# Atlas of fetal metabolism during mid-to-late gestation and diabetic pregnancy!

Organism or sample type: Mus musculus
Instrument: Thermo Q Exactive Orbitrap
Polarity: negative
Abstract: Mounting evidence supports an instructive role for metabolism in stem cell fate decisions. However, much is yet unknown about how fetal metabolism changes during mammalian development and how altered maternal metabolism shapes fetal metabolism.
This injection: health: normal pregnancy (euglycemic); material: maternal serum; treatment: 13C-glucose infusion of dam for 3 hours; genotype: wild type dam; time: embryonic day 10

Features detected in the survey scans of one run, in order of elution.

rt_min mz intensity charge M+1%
1.54 469.2472 2.8e5 - -
1.54 357.2992 2.6e5 - -
1.54 279.1612 2.1e5 - -
1.54 421.2234 1.8e5 - -
1.54 463.1636 1.5e5 - -
1.58 508.4703 5.6e5 - -
1.58 326.2684 5.6e5 - -
1.58 281.3011 5.6e5 - -
1.58 295.2262 5.1e5 - -
1.58 485.4010 5.1e5 - -
1.58 485.1692 4.9e5 1 42
1.58 511.4704 4.9e5 - -
1.58 295.2627 4.7e5 - -
1.58 329.2680 4.7e5 - -
1.58 340.2474 4.5e5 - -
1.58 322.2373 4.1e5 - -
1.58 270.2062 4.0e5 - -
1.58 267.1950 3.7e5 - -
1.58 239.0583 3.2e5 - -
1.58 91.2425 2.7e5 - -
1.58 281.3910 2.6e5 - -
1.58 281.3737 2.4e5 - -
1.58 237.1845 2.4e5 - -
1.58 249.1487 2.3e5 - -
1.58 70.3119 1.5e5 - -
1.63 294.2420 5.5e5 - -
1.63 255.1818 5.4e5 - -
1.63 243.1954 5.0e5 - -
1.63 248.0787 4.8e5 - -
1.63 195.1374 4.8e5 - -
1.63 280.2049 4.7e5 - -
1.63 412.1875 4.6e5 - -
1.63 281.1988 4.4e5 - -
1.63 536.5018 4.4e5 - -
1.63 276.2321 4.3e5 - -
1.63 255.1284 4.2e5 - -
1.63 293.2107 4.1e5 - -
1.63 293.1760 3.4e5 - -
1.63 280.3022 3.3e5 - -
1.63 283.1904 3.2e5 - -
